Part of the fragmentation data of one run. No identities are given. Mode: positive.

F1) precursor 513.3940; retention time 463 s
strong (>30%): 504.872 505.378 507.349 513.387
medium (5-30%): 89.062 105.069 177.115 199.123 296.192 298.173 324.821 363.787 377.232 384.232 392.762 393.755 395.223 399.734 400.235 419.225 496.356 503.874 505.879 505.943 506.374 507.844 508.350 510.434

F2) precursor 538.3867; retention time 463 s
strong (>30%): 526.884 527.391 535.401 535.904 536.403
medium (5-30%): 97.099 124.082 133.085 141.113 144.076 160.988 177.113 232.124 243.144 244.153 295.700 314.965 320.176 364.297 388.270 414.757 527.887 528.384 529.358 529.862 531.332 536.602 536.860

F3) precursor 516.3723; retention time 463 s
strong (>30%): 504.870 505.370 505.874 507.351 507.853 513.388 513.890 514.390
medium (5-30%): 111.123 124.081 133.086 177.118 199.123 221.135 265.190 291.221 313.307 316.767 320.270 377.218 384.235 388.290 395.728 460.848 508.355 509.361 512.817 512.871

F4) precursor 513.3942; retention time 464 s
strong (>30%): 504.875 505.374 513.389
medium (5-30%): 133.086 161.119 177.111 313.312 333.181 392.748 393.254 505.876 506.371 507.351 507.851 508.359 511.418
weak (<5%): 155.102 205.104 230.153 261.113 287.174 357.333 363.773 384.241 395.726 481.292 482.279 511.361

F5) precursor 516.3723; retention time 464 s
strong (>30%): 504.873 505.379 505.877 507.352 507.855 513.386 513.890 514.390 516.369
medium (5-30%): 113.059 124.080 133.085 144.074 168.105 177.087 210.120 221.139 282.691 300.106 339.715 384.229 392.754 393.245 395.225 421.235 481.261 483.371 508.348

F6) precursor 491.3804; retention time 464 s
strong (>30%): 482.862 483.362 485.338
medium (5-30%): 102.064 133.086 177.111 221.136 239.792 309.198 313.312 349.232 353.230 362.220 371.228 373.220 394.686 428.221 460.848 475.357 482.976 483.100 483.871 484.276 484.367 484.858 485.838 486.341 486.593

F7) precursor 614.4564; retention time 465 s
strong (>30%): 97.101 133.084 199.129 480.794 605.939 606.427 606.933 612.382 612.470
medium (5-30%): 102.068 131.070 165.985 177.113 179.114 221.141 239.146 250.871 295.693 355.067 443.319 481.790 483.275 583.400 587.403 594.900 608.924 611.659 611.916

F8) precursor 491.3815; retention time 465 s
strong (>30%): 482.861 483.361 485.839
medium (5-30%): 124.078 133.087 370.732 373.213 474.349 483.869 484.365 485.335 486.337
weak (<5%): 144.074 155.099 173.159 177.113 188.103 191.098 243.150 315.309 320.678 351.703 357.346 362.226 362.725 371.741 484.853

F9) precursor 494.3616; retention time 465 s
strong (>30%): 482.862 483.363 485.337 485.839 491.371 491.876 492.375 494.357
medium (5-30%): 102.068 117.092 133.086 227.108 265.163 276.150 298.239 337.096 357.339 362.221 362.725 370.743 371.239 373.217 373.748 377.218 457.274 474.850 483.868 486.346

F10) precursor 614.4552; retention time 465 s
strong (>30%): 614.449
medium (5-30%): 93.071 99.080 109.099 123.116 133.082 177.113 184.894 195.151 227.129 275.183 281.246 317.181 337.101 338.116 349.763 365.140 429.278 496.329 496.404 533.107 583.453 605.941 606.429 606.952 608.398 610.926 612.468

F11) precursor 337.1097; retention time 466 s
strong (>30%): 252.878 315.904 335.237

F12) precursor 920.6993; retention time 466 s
strong (>30%): 920.691
medium (5-30%): 177.111 236.966 247.933 321.932 341.937 433.940 453.949 454.932 545.960 565.961 677.973 678.986 789.993 903.655
weak (<5%): 175.989 221.134 229.926 238.952 248.917 299.923 313.314 319.938 451.955 563.967 657.979 770.000 790.997

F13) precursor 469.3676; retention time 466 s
strong (>30%): 460.849 461.351 463.325 469.361
medium (5-30%): 102.068 113.134 124.087 133.086 144.076 177.113 221.138 230.159 276.158 313.314 314.317 340.201 340.716 341.774 348.722 349.726 351.201 377.214 392.426 452.341 461.849 463.828 464.324 466.413

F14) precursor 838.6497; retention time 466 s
strong (>30%): 115.111 117.092 173.153 231.196 233.174
medium (5-30%): 99.081 174.155 269.713 290.233 369.258 371.239 429.280 563.391 680.472 728.556 830.120 830.629 834.600

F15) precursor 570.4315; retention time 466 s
strong (>30%): 561.906 562.407 562.910 563.068 564.381 568.448 568.746
medium (5-30%): 102.069 115.087 123.111 124.082 274.185 285.872 307.678 363.261 382.918 397.274 421.826 446.312 471.299 531.323 533.038 545.806 561.399 561.746 564.038 567.441 568.570

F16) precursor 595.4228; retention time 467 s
strong (>30%): 583.917 584.427 592.437 592.928 593.442 595.414
medium (5-30%): 107.966 123.121 133.088 134.091 147.103 155.094 177.110 284.180 342.189 383.346 452.800 491.292 497.739 534.876 562.825 570.397 577.408 583.954 591.834 593.334 593.487 593.664

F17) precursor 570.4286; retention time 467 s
strong (>30%): 570.421
medium (5-30%): 561.904 562.409 564.387 564.892 568.044 568.403 568.741
weak (<5%): 109.103 124.078 133.089 145.125 177.111 214.165 276.150 324.904 389.270 528.449 540.508 562.744 563.080 563.403 565.380 567.084 567.411 567.710 568.565

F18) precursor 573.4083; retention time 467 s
strong (>30%): 561.912 570.423 570.923 571.430
medium (5-30%): 102.068 123.118 125.136 174.146 221.137 254.138 365.143 436.762 538.030 539.515 548.070 551.506 562.411 562.466 562.916 563.404 564.385 568.393 569.310 569.390 570.060 570.338 570.501 571.056

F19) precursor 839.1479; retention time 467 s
strong (>30%): 839.137
medium (5-30%): 115.112 117.091 173.155 231.196 233.175
weak (<5%): 115.076 157.120 175.129 247.191 289.237 347.278 349.260 369.258 429.275 503.349 603.411 830.131 830.613 830.650 832.591 837.587

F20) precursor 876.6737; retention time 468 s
strong (>30%): 876.663
medium (5-30%): 860.641
weak (<5%): 89.058 117.093 177.107 221.138 251.186 265.076 313.315 389.953 473.287 540.324 572.750 603.357 771.561 775.603 800.028 824.477 826.642 830.350 843.573 843.590 844.105 859.641 861.540 872.619 874.570 874.638

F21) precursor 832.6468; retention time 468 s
strong (>30%): 832.635
medium (5-30%): 115.112 117.092 159.137 173.153 175.131 185.134 214.153 231.197 233.175 243.175 269.719 270.223 272.198 289.240 298.742 327.763 347.274 815.613 816.612
weak (<5%): 101.092 174.160 290.231 330.240 349.252 357.278 405.318 482.380

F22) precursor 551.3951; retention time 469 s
strong (>30%): 117.090 539.895 540.395 540.901 542.872 548.407 548.907 549.408
medium (5-30%): 118.095 133.086 173.157 175.133 177.111 203.172 233.172 242.208 261.206 298.173 299.727 305.153 379.286 393.200 415.265 539.779 541.390 542.377 543.375 548.303

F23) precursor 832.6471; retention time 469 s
strong (>30%): 115.110 117.091 173.154 214.156 231.196 233.174 269.719 289.236
medium (5-30%): 97.101 177.114 212.181 234.184 241.200 243.177 251.181 270.224 272.199 290.237 291.215 298.742 299.243 307.251 327.763 328.767 347.280 405.318 815.612 816.614

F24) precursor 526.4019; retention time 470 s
strong (>30%): 517.882 526.396
medium (5-30%): 111.119 133.085 177.110 218.108 305.157 357.272 384.237 518.382 518.883 519.381 520.360 520.861 521.363 524.362 524.410
weak (<5%): 124.080 139.151 146.085 167.104 282.196 339.711 365.261 384.732 393.251 466.675 517.820

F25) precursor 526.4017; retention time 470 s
strong (>30%): 517.880 526.395
medium (5-30%): 102.068 133.085 221.138 339.327 349.179 384.226 392.749 518.385 518.885 519.384 520.368 520.864
weak (<5%): 124.080 125.096 144.081 331.705 354.280 393.248 395.219 496.382 505.401 507.422 509.376 517.546 523.366 524.412

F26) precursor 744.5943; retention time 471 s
strong (>30%): 173.152 177.116 727.553 728.561
medium (5-30%): 102.062 121.102 133.084 134.091 141.167 161.119 174.157 175.128 176.151 214.163 231.201 232.186 252.164 267.185 270.219 292.219 347.269 357.338 486.246 503.305 540.459 604.540 683.556 742.434

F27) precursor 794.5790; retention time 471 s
strong (>30%): 176.149 177.108 283.112 293.117 324.929 337.188 369.801 405.062 485.247 486.255 538.205 583.885 790.614 791.431 791.609 792.516 792.606

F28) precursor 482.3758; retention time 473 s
strong (>30%): 473.856 474.354 474.857 476.331 476.836 482.370
medium (5-30%): 124.080 133.085 254.136 262.123 295.688 339.332 340.215 348.724 349.219 351.203 379.271 383.303 443.310 449.300 463.257 464.286 475.368 477.279 477.341 477.837 479.249 480.387

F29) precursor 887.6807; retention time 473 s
strong (>30%): 173.153 231.196
medium (5-30%): 115.111 117.091 118.097 173.119 174.155 175.095 175.134 176.146 232.198 233.171 245.166 249.210 265.161 289.237 292.216 366.318 407.304 411.139 459.300 521.439 647.832 720.806 769.382 873.681 884.888 885.654

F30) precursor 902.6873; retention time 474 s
strong (>30%): 902.676
medium (5-30%): 173.155 231.195 887.658
weak (<5%): 111.118 113.061 115.113 117.090 133.087 159.136 162.120 166.170 174.157 175.135 177.110 232.196 233.177 235.236 289.236 347.275 369.793 383.362 465.347 522.406 885.645 886.663 886.823 888.664

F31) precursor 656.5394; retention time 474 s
strong (>30%): 639.504 656.532
medium (5-30%): 133.086 177.112 221.138 313.306 415.258 507.418 551.453 640.506 641.506
weak (<5%): 131.081 134.087 169.197 233.165 249.164 265.162 269.286 283.181 309.188 314.044 314.314 357.342 371.226 596.476 608.962 640.736 648.464

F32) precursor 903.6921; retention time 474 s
strong (>30%): 903.681
medium (5-30%): 115.110 133.084 173.150 231.196 289.238 291.221 339.319 635.393 885.648 886.647 887.669
weak (<5%): 97.101 98.100 111.115 116.117 117.088 131.070 135.120 174.160 225.149 232.163 347.277 485.306 828.565 868.611 889.661 900.725

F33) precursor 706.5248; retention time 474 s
strong (>30%): 184.072 706.518
medium (5-30%): 126.023 185.067 210.108 234.176 243.944 263.144 269.285 275.850 279.168 305.089 309.290 319.746 332.016 349.250 365.134 371.247 378.256 389.274 399.309 430.107 470.329 522.897 524.376 702.566 704.495 704.578

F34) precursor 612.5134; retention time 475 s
strong (>30%): 133.086 221.140 371.226 595.479 596.483
medium (5-30%): 135.083 175.140 177.113 187.112 222.138 238.937 247.075 265.167 269.279 278.176 309.195 313.308 316.233 337.095 357.333 375.200 405.327 423.335 427.296 507.433 531.493 591.365 597.472

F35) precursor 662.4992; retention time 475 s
strong (>30%): 662.490
medium (5-30%): 107.964 117.090 145.124 217.179 289.244 334.110 337.110 389.281 457.853 509.424 581.433 617.964 642.503 657.498 658.525 659.543

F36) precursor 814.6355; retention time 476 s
strong (>30%): 814.625
medium (5-30%): 797.605
weak (<5%): 111.117 133.089 143.106 175.129 177.113 184.070 188.106 205.130 227.206 231.198 243.944 253.102 265.166 280.895 284.294 353.218 370.195 384.349 523.274 547.336 554.091 767.883 775.521 798.597 812.066 812.106

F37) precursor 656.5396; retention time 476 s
strong (>30%): 133.085 177.109 313.311 353.208 357.332 397.373 595.483 639.505 640.502
medium (5-30%): 97.103 98.919 159.076 173.151 221.136 255.229 309.194 309.232 313.241 331.115 349.261 363.849 401.354 415.254 500.755 523.279 653.065 653.121 653.788

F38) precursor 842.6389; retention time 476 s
strong (>30%): 838.636 839.142 839.640 840.143 841.114
medium (5-30%): 115.111 117.092 173.154 175.131 231.195 233.175 289.237 311.218 840.641
weak (<5%): 115.073 118.094 174.155 232.204 243.179 347.280 369.255 371.241 445.312 778.560 830.614 838.834 841.008

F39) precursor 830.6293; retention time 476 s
strong (>30%): 173.154 231.194 233.175 830.624
medium (5-30%): 115.076 115.112 117.090 175.130 232.200 270.212 289.236 291.229 298.744 299.237 307.249 327.760 328.259 330.236 347.285 366.292 385.805 386.309 405.321 414.827 443.842 530.894 538.432 821.609

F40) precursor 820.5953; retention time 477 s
strong (>30%): 117.091 173.154 175.132 233.173
medium (5-30%): 115.111 145.120 159.137 173.116 174.122 174.156 176.145 203.162 204.154 217.183 231.159 231.194 232.187 234.178 289.204 289.234 291.217 347.290 349.260 465.343 466.945 523.384 816.636 817.635

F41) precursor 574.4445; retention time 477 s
strong (>30%): 574.436
medium (5-30%): 95.084 115.110 115.959 116.119 117.092 123.942 149.055 173.156 177.110 201.828 214.188 215.156 233.175 234.111 252.880 267.197 281.244 299.262 303.133 319.937 331.226 501.030 530.479 535.013 536.997 556.915 572.725

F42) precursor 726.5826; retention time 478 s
strong (>30%): 111.116 123.116 125.136 133.081 184.081 233.136 271.157 309.172 329.174 337.143 338.108 348.718 365.133 366.177 383.345 405.262 424.721 484.577 515.119 529.279 671.467 681.473 709.542 710.550 711.560
medium (5-30%): 221.137 371.231 569.694

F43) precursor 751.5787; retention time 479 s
strong (>30%): 109.107 115.113 117.090 133.085 173.157 174.140 177.105 184.079 198.223 201.117 221.137 262.909 292.182 327.758 347.290 365.140 390.211 429.288 523.292 613.473 648.008 743.570 745.540 747.811 748.510 748.571 749.509 749.638

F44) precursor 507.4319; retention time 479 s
strong (>30%): 283.176 427.339 428.344
medium (5-30%): 115.113 133.085 134.090 157.121 161.116 168.105 175.134 177.111 195.120 195.140 239.144 265.164 277.861 284.175 286.211 299.293 313.304 317.793 335.743 337.063 358.996 423.097 429.354 450.826 494.766

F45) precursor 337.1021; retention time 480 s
strong (>30%): 337.106
weak (<5%): 335.186

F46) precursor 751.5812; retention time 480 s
strong (>30%): 751.575
medium (5-30%): 117.092 144.071 157.121 173.152 184.072 221.166 231.200 233.200 241.130 298.751 300.233 316.986 331.752 348.748 464.697 529.284 622.429 706.508 743.059 743.574 744.293 746.049 748.504 749.414 749.488 749.529 749.967

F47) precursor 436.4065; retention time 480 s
strong (>30%): 419.373
medium (5-30%): 133.088 142.168 151.092 158.983 169.195 177.113 181.094 195.126 216.929 265.925 285.848 293.094 301.924 313.312 324.789 333.296 391.348 420.378 421.378
weak (<5%): 357.333

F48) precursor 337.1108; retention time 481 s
strong (>30%): 105.036 136.114 246.182

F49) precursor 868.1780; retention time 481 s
strong (>30%): 115.110 116.114 117.089 133.085 173.152 174.154 175.132 200.765 203.161 214.156 231.196 232.202 233.172 274.909 308.251 352.886 365.041 371.257 380.296 407.306 483.336 556.729 804.923 864.619 865.315 865.615
medium (5-30%): 422.921 554.479

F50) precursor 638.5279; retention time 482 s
strong (>30%): 621.493 638.521
medium (5-30%): 111.117 117.091 133.086 177.114 199.034 207.116 221.139 256.247 265.167 301.727 309.194 337.092 339.320 342.204 371.222 372.230 453.350 559.422 577.485 622.496 623.480
weak (<5%): 165.169 178.123 255.232 452.733 495.816

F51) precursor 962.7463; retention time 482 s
strong (>30%): 962.736
medium (5-30%): 115.015 173.154 231.196 232.196 289.235 291.220 303.193 311.306 347.280 945.711 956.614
weak (<5%): 168.980 174.153 177.140 227.204 241.087 305.197 421.312 444.328 573.298 601.391 621.751 625.350 707.682 811.916 909.045 922.000

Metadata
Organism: Homo sapiens
Mass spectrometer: maXis
Material: skin swab
Dataset: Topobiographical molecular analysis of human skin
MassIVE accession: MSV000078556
